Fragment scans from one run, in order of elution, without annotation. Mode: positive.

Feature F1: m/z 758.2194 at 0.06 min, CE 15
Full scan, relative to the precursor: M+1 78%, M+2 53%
mz,intensity
147.0658,30
207.0315,16
221.0844,23
281.0505,100
282.0522,24
341.0169,42
355.0680,20
415.0363,23
429.0885,13
503.1051,13

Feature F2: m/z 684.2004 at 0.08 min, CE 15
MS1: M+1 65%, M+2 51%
mz,intensity
207.0324,35
221.0831,33
266.9984,27
281.0535,25
341.0174,100
342.0179,41
355.0734,23
429.0861,40
430.0879,21
684.2001,20

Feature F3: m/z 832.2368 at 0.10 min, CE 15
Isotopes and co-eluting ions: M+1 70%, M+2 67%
mz,intensity
147.0651,22
207.0318,14
221.0844,55
266.9986,28
267.9990,15
281.0512,74
341.0155,37
355.0688,100
356.0700,40
357.0694,16

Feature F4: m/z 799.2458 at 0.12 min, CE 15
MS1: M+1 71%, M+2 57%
mz,intensity
117.8564,100
368.3642,86
420.3014,91
497.4583,88
533.7495,89
572.7285,99
587.1401,85
621.0722,99
632.8488,91
636.7877,99

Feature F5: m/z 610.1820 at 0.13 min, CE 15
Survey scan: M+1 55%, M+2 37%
mz,intensity
147.0659,28
149.0432,17
221.0852,54
267.0001,80
267.9990,29
281.0515,59
282.0538,21
355.0698,100
356.0727,36
357.0654,24

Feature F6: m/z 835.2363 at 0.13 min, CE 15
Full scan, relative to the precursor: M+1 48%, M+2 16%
mz,intensity
221.0842,70
222.0841,27
266.9995,28
281.0506,59
282.0533,46
283.0491,71
355.0697,100
356.0659,59
357.0643,45
357.0744,36

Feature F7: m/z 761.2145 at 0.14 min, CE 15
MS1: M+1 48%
mz,intensity
147.0666,40
221.0842,18
281.0515,100
282.0500,46
283.0491,76
284.0453,17
341.0152,18
342.0142,35
343.0132,45
416.0349,17

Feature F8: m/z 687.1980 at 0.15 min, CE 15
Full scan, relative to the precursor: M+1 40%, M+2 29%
mz,intensity
222.0872,31
266.9994,30
268.9971,26
341.0196,61
343.0140,100
355.0724,31
356.0714,49
357.0704,47
430.0896,43
431.0866,60

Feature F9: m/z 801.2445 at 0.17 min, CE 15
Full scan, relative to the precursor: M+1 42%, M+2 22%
mz,intensity
356.2444,84
489.9398,90
556.6662,100
575.8954,62
575.9652,91
673.2228,76
728.0714,62
729.9585,89
763.5928,66
770.3476,69

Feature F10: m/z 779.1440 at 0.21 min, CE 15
mz,intensity
114.8945,8
176.8789,14
266.9988,9
285.2378,10
478.7169,8
493.4207,11
537.4462,9
537.4894,9
735.4525,13
779.1477,100

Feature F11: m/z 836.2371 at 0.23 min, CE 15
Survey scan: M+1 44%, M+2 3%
mz,intensity
207.0334,29
221.0845,33
270.0010,39
281.0515,36
355.0717,29
356.0692,100
357.0606,42
357.0677,49
357.0750,38
358.0639,30

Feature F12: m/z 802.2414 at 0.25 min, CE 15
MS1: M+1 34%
mz,intensity
193.9651,98
198.9044,84
252.7640,66
313.1842,100
345.7096,78
366.2309,67
402.9469,76
472.1033,70
612.7367,77
620.0438,70

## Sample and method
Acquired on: Waters SYNAPT G2-S
